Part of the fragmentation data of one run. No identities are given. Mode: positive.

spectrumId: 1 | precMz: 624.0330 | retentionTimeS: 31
peak_mz | height
:--- | :---
477.9879 | 4
540.0051 | 12
622.0292 | 100

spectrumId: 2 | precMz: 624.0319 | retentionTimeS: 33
peak_mz | height
:--- | :---
477.9879 | 5
540.0050 | 12
622.0285 | 100

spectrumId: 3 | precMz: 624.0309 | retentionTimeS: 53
peak_mz | height
:--- | :---
477.9871 | 6
540.0044 | 11
622.0291 | 100

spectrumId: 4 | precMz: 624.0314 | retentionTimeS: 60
peak_mz | height
:--- | :---
477.9872 | 5
540.0051 | 11
622.0288 | 100

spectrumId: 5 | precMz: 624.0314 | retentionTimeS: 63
peak_mz | height
:--- | :---
477.9877 | 5
540.0042 | 12
622.0284 | 100

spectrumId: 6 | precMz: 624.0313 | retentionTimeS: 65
peak_mz | height
:--- | :---
477.9874 | 4
540.0037 | 11
622.0287 | 100

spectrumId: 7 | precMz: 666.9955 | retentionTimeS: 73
peak_mz | height
:--- | :---
393.9726 | 8
540.0042 | 13
602.0192 | 4
622.0280 | 100
623.0300 | 26

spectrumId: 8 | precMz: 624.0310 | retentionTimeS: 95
peak_mz | height
:--- | :---
477.9878 | 5
540.0049 | 12
558.0148 | 4
622.0288 | 100

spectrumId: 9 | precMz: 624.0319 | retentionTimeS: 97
peak_mz | height
:--- | :---
477.9874 | 4
540.0043 | 12
622.0286 | 100

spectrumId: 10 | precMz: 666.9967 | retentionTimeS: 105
peak_mz | height
:--- | :---
353.9602 | 4
393.9693 | 6
540.0052 | 12
602.0259 | 6
622.0255 | 100
622.1173 | 5
623.0272 | 18

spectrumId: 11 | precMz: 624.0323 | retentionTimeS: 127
peak_mz | height
:--- | :---
477.9869 | 5
540.0042 | 12
558.0150 | 5
622.0284 | 100

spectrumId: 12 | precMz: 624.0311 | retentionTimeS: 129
peak_mz | height
:--- | :---
477.9876 | 5
540.0045 | 11
622.0288 | 100

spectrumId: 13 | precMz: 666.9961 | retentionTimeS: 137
peak_mz | height
:--- | :---
96.0897 | 4
477.9854 | 15
540.0028 | 15
541.0096 | 6
622.0281 | 100
623.0300 | 13
624.0300 | 6

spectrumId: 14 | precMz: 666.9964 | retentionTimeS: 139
peak_mz | height
:--- | :---
229.0411 | 5
413.9748 | 6
435.9858 | 4
540.0020 | 10
540.0965 | 4
602.0234 | 7
622.0263 | 100
623.0298 | 13
624.0222 | 9

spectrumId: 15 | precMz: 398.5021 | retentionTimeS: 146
peak_mz | height
:--- | :---
113.9629 | 25
115.9597 | 100
133.9664 | 51
148.9875 | 14
157.9673 | 18
170.9682 | 17
177.9729 | 15
182.9663 | 13
206.9459 | 13
226.9701 | 15
239.9435 | 14
243.9372 | 13
247.9271 | 26
256.8835 | 13
265.9552 | 13
285.9503 | 17
287.9448 | 15
301.8388 | 16
307.9534 | 17
309.9496 | 19
311.9519 | 16
331.9476 | 17
333.9528 | 22
336.9912 | 13
337.1979 | 14
373.9660 | 39
374.9447 | 18
393.9688 | 24

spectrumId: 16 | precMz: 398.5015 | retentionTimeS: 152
peak_mz | height
:--- | :---
113.9639 | 18
115.9588 | 100
133.9698 | 42
136.9488 | 9
137.0634 | 10
148.9703 | 11
151.0423 | 10
159.9683 | 15
190.8797 | 9
208.9649 | 10
210.1725 | 12
222.9686 | 9
247.9301 | 29
257.8917 | 10
267.9398 | 15
271.9307 | 10
287.9418 | 14
298.9690 | 9
309.9635 | 10
311.9452 | 37
316.9760 | 15
331.9476 | 18
333.9478 | 11
336.1827 | 10
349.9635 | 9
351.9610 | 12
373.9615 | 20
393.9737 | 13

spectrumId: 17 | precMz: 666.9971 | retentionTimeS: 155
peak_mz | height
:--- | :---
177.0196 | 5
233.9740 | 4
323.2224 | 4
347.2055 | 5
363.9554 | 5
420.6720 | 4
457.9774 | 8
540.0029 | 14
549.8271 | 6
580.0045 | 4
582.0321 | 5
602.0227 | 10
605.1746 | 4
622.0253 | 100
623.0349 | 24
626.2497 | 4

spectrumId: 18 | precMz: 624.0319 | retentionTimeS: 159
peak_mz | height
:--- | :---
477.9879 | 5
540.0049 | 12
558.0136 | 4
622.0289 | 100

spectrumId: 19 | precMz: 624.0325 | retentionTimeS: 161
peak_mz | height
:--- | :---
477.9878 | 5
540.0053 | 11
622.0291 | 100

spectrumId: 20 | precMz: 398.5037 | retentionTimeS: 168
peak_mz | height
:--- | :---
113.9623 | 21
115.9590 | 100
126.9927 | 11
127.9960 | 12
129.9585 | 11
133.9694 | 56
159.9848 | 11
162.9628 | 13
174.9890 | 10
229.9191 | 22
233.8978 | 10
245.9344 | 17
247.9298 | 14
248.9143 | 17
271.9323 | 11
274.9342 | 10
287.9453 | 12
295.9731 | 17
305.9765 | 12
333.9973 | 13
339.2181 | 11
351.9537 | 14
355.9465 | 14
373.9619 | 13
374.9470 | 10
375.9613 | 16
393.9677 | 28
394.0167 | 10

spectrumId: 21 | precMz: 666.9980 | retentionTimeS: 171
peak_mz | height
:--- | :---
125.9911 | 5
136.0621 | 5
137.0656 | 5
152.0551 | 5
222.9036 | 5
254.9187 | 7
268.9894 | 5
337.1929 | 5
401.9275 | 6
411.9842 | 7
413.9985 | 7
416.0247 | 5
456.7826 | 5
458.6665 | 5
493.8146 | 5
506.7791 | 5
513.1667 | 6
537.0009 | 5
540.0045 | 16
541.0007 | 7
558.0198 | 8
602.0167 | 9
622.0256 | 100
623.0305 | 27
624.0243 | 11
644.2042 | 5
655.9367 | 5
659.9698 | 5

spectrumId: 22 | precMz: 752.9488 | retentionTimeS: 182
peak_mz | height
:--- | :---
239.9156 | 12
352.9774 | 13
395.9720 | 16
415.9556 | 14
458.9899 | 13
477.9877 | 18
505.8977 | 14
540.0033 | 41
582.0184 | 17
587.9006 | 13
591.9561 | 16
602.0163 | 25
603.0245 | 22
622.0312 | 32
637.7172 | 12
647.9213 | 15
661.9473 | 13
667.9803 | 15
691.9154 | 27
693.9415 | 14
709.9163 | 29
711.9172 | 39
712.9218 | 15
727.9379 | 14
729.9327 | 100
730.9305 | 17
731.9353 | 30
732.9340 | 17

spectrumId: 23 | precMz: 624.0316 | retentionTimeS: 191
peak_mz | height
:--- | :---
477.9879 | 5
540.0043 | 12
558.0148 | 4
622.0290 | 100

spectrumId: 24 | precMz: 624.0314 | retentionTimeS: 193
peak_mz | height
:--- | :---
477.9879 | 5
540.0043 | 11
622.0284 | 100

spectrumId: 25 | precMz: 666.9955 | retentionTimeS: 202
peak_mz | height
:--- | :---
198.0586 | 6
249.1690 | 5
269.9355 | 5
290.0080 | 5
290.9193 | 5
304.7464 | 5
316.8992 | 6
325.9437 | 5
334.8716 | 6
336.9810 | 6
344.8387 | 5
359.2038 | 4
373.2282 | 4
400.8918 | 5
402.4655 | 5
441.0986 | 5
474.0029 | 5
476.0651 | 5
477.9833 | 9
539.7633 | 4
540.0007 | 13
558.0148 | 10
602.0174 | 9
603.0264 | 5
622.0255 | 100
623.0367 | 19
624.0236 | 11
638.9927 | 7

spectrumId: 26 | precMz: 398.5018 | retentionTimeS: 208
peak_mz | height
:--- | :---
113.9627 | 22
115.9584 | 100
133.9703 | 43
175.9776 | 21
193.0415 | 12
206.9715 | 15
208.8660 | 14
212.9103 | 12
231.9289 | 11
246.9150 | 16
247.9030 | 15
247.9287 | 17
267.7422 | 12
268.9320 | 13
274.9364 | 13
291.9339 | 14
305.9742 | 13
309.9546 | 11
316.1814 | 12
318.9798 | 12
332.9937 | 13
333.9478 | 13
347.1792 | 11
353.9514 | 15
371.9633 | 13
373.9644 | 15
375.9550 | 16
393.9681 | 34

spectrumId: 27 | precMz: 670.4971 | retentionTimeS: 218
peak_mz | height
:--- | :---
186.9591 | 10
246.2628 | 10
269.9325 | 9
289.9303 | 9
306.0562 | 9
387.9599 | 11
393.9681 | 9
406.8242 | 15
419.0386 | 9
426.7602 | 11
435.9872 | 9
453.0349 | 12
454.7458 | 10
455.9871 | 12
466.1682 | 10
477.9899 | 11
478.9888 | 10
481.8469 | 10
501.8466 | 10
534.1076 | 10
538.9512 | 9
540.0057 | 31
543.7662 | 9
602.0167 | 24
602.0511 | 11
622.0262 | 100
623.0311 | 14
642.8782 | 10

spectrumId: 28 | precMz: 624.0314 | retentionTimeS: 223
peak_mz | height
:--- | :---
477.9878 | 6
540.0048 | 12
622.0294 | 100

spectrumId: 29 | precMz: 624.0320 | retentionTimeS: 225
peak_mz | height
:--- | :---
477.9879 | 5
540.0046 | 13
558.0150 | 4
622.0289 | 100

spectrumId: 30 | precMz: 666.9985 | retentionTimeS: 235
peak_mz | height
:--- | :---
393.9639 | 4
415.9725 | 12
455.9899 | 6
476.0001 | 5
478.9758 | 5
494.3980 | 4
540.0005 | 9
558.0250 | 7
558.4365 | 4
622.0264 | 100
622.0943 | 10
623.0283 | 14
624.0270 | 8

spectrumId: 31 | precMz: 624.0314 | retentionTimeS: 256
peak_mz | height
:--- | :---
477.9872 | 6
540.0047 | 11
558.0143 | 4
622.0284 | 100

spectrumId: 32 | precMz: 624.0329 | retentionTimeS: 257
peak_mz | height
:--- | :---
477.9884 | 6
540.0048 | 11
558.0138 | 4
622.0285 | 100

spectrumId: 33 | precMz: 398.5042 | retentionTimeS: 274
peak_mz | height
:--- | :---
113.9598 | 14
115.9579 | 100
117.0351 | 13
133.9684 | 32
186.9614 | 18
203.0184 | 11
211.9117 | 12
243.9396 | 18
247.9316 | 33
248.9808 | 13
271.9348 | 15
277.9695 | 11
289.9357 | 16
289.9878 | 15
313.2053 | 16
314.9526 | 12
316.9779 | 12
332.9427 | 12
334.9565 | 13
337.9744 | 12
351.9641 | 21
352.9401 | 15
355.9585 | 22
373.9604 | 17
375.9640 | 12
393.9682 | 42
394.9615 | 13
395.9634 | 13

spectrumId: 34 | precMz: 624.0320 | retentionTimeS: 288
peak_mz | height
:--- | :---
477.9882 | 5
540.0051 | 15
622.0286 | 100

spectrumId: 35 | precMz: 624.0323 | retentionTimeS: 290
peak_mz | height
:--- | :---
477.9882 | 5
540.0046 | 12
622.0287 | 100

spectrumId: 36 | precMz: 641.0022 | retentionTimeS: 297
peak_mz | height
:--- | :---
103.0889 | 13
136.0760 | 13
150.9346 | 15
179.1149 | 17
204.9746 | 13
213.0901 | 12
228.9116 | 13
301.2105 | 14
321.8620 | 12
350.9190 | 12
351.9586 | 13
358.0070 | 12
412.3837 | 17
413.1955 | 13
416.9617 | 13
425.7751 | 17
438.9573 | 14
440.8817 | 13
487.7508 | 13
540.9965 | 12
582.0115 | 19
585.6185 | 13
599.9581 | 18
602.0220 | 100
603.0166 | 33
617.9672 | 12
619.9576 | 12
622.0070 | 13

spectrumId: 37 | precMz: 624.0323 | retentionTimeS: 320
peak_mz | height
:--- | :---
477.9881 | 5
540.0048 | 14
558.0135 | 4
622.0283 | 100

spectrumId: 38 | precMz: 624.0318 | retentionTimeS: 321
peak_mz | height
:--- | :---
477.9881 | 5
540.0050 | 13
558.0136 | 5
622.0292 | 100

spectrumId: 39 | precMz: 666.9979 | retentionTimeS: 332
peak_mz | height
:--- | :---
152.0577 | 4
347.1944 | 4
475.9920 | 7
492.2878 | 4
540.0016 | 12
541.0070 | 5
602.0225 | 6
621.9303 | 4
622.0284 | 100
622.1730 | 5
623.0337 | 20
624.0419 | 5

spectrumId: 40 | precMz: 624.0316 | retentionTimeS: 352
peak_mz | height
:--- | :---
477.9899 | 6
540.0051 | 12
558.0146 | 4
622.0291 | 100

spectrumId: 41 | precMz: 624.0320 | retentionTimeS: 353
peak_mz | height
:--- | :---
477.9882 | 6
540.0048 | 11
622.0285 | 100

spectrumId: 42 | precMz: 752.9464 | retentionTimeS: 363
peak_mz | height
:--- | :---
103.0535 | 22
120.0796 | 82
128.0815 | 23
129.0523 | 28
129.1013 | 100
130.0620 | 34
130.1039 | 34
132.0800 | 21
136.0749 | 46
140.0706 | 20
159.0904 | 90
199.0672 | 20
215.0854 | 19
216.1033 | 32
230.1488 | 42
244.0874 | 26
245.0745 | 18
249.1262 | 24
275.2045 | 23
284.0879 | 22
288.1325 | 34
295.1013 | 20
334.1340 | 20
373.1365 | 20
419.1736 | 25
518.7975 | 25
616.3093 | 20
711.9246 | 22

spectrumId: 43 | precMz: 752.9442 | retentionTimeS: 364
peak_mz | height
:--- | :---
120.0793 | 56
129.1015 | 72
130.0643 | 74
136.0744 | 45
159.0902 | 100
160.0929 | 31
173.1283 | 28
181.0631 | 28
185.1633 | 30
187.0896 | 31
203.0833 | 40
215.1365 | 28
226.0811 | 25
227.0659 | 26
231.1086 | 30
233.0924 | 26
243.0908 | 29
249.1238 | 37
263.1037 | 35
272.1265 | 33
275.2048 | 29
296.0943 | 28
299.1031 | 32
555.1955 | 30
602.0177 | 30
622.0238 | 29
691.9139 | 26
718.4001 | 27

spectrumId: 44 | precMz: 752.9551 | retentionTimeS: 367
peak_mz | height
:--- | :---
103.0526 | 29
120.0810 | 51
129.0497 | 18
129.0994 | 53
130.0636 | 64
130.1065 | 25
136.0743 | 61
159.0904 | 100
160.0929 | 21
165.1064 | 25
170.0587 | 32
186.1725 | 21
227.0598 | 18
228.1319 | 18
235.1062 | 18
239.1500 | 23
240.1344 | 18
257.1919 | 19
263.1027 | 20
276.1691 | 23
284.0877 | 22
356.1722 | 30
385.1772 | 18
538.2868 | 18
540.0016 | 19
545.3242 | 18
643.9986 | 22
729.9316 | 21

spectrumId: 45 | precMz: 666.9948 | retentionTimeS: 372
peak_mz | height
:--- | :---
455.9855 | 7
478.9704 | 4
520.0043 | 6
521.1454 | 4
540.0023 | 17
541.0011 | 4
558.0285 | 6
622.0276 | 100
623.0270 | 15
624.0347 | 8
624.1424 | 4

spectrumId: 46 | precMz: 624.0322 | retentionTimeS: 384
peak_mz | height
:--- | :---
477.9884 | 5
540.0051 | 13
558.0156 | 5
622.0291 | 100

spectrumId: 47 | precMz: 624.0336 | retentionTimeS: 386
peak_mz | height
:--- | :---
477.9874 | 5
540.0046 | 13
558.0146 | 4
622.0287 | 100

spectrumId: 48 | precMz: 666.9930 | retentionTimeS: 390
peak_mz | height
:--- | :---
129.1049 | 6
290.9468 | 5
475.9850 | 5
540.0031 | 11
621.7858 | 4
622.0273 | 100
623.0301 | 15

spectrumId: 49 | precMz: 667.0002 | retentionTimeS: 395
peak_mz | height
:--- | :---
85.0434 | 5
96.0682 | 4
110.0683 | 4
119.0545 | 4
129.1083 | 8
159.0919 | 5
217.1309 | 6
226.1205 | 6
252.0990 | 4
259.0070 | 5
289.9493 | 6
335.1386 | 5
350.0002 | 6
353.9681 | 5
368.8714 | 5
371.0316 | 5
454.7418 | 4
461.2375 | 4
475.9863 | 4
483.8826 | 4
540.0052 | 12
541.0212 | 4
558.0176 | 6
566.6495 | 4
602.0162 | 10
622.0279 | 100
623.0298 | 22
624.0251 | 7

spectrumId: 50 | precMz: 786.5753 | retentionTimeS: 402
peak_mz | height
:--- | :---
120.0800 | 100
129.1012 | 82
154.0497 | 19
159.0755 | 19
171.0735 | 16
173.1266 | 16
187.0714 | 25
187.1440 | 26
188.1035 | 19
195.1087 | 17
205.0989 | 19
215.1376 | 21
216.0972 | 32
225.1270 | 24
233.0599 | 17
241.0816 | 17
243.1325 | 27
259.1053 | 36
277.1149 | 20
286.1394 | 19
299.1348 | 23
356.1412 | 21
573.8770 | 26
630.4174 | 18
630.9157 | 21
716.4443 | 24
716.9434 | 16
772.9827 | 18

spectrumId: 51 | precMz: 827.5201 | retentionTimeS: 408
peak_mz | height
:--- | :---
102.0551 | 31
120.0797 | 100
121.0850 | 20
129.1022 | 97
130.0519 | 22
131.0797 | 24
136.0759 | 45
145.0948 | 20
157.0966 | 29
159.0868 | 23
173.1270 | 23
187.1416 | 39
212.1011 | 22
213.1539 | 20
215.1379 | 22
216.0978 | 29
226.1186 | 29
228.1350 | 30
231.0947 | 25
232.1127 | 25
242.1459 | 26
259.1029 | 35
356.1463 | 21
415.2327 | 22
688.9397 | 20
710.3734 | 22
716.4483 | 22
823.5010 | 21

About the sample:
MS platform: maXis
Study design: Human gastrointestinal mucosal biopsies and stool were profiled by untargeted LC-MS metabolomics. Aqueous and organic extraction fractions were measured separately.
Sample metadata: method: aqueous extract, maXis; run type: blank
Project: Human dataset
Keywords: Human, Gastrointestinal tract
Accession: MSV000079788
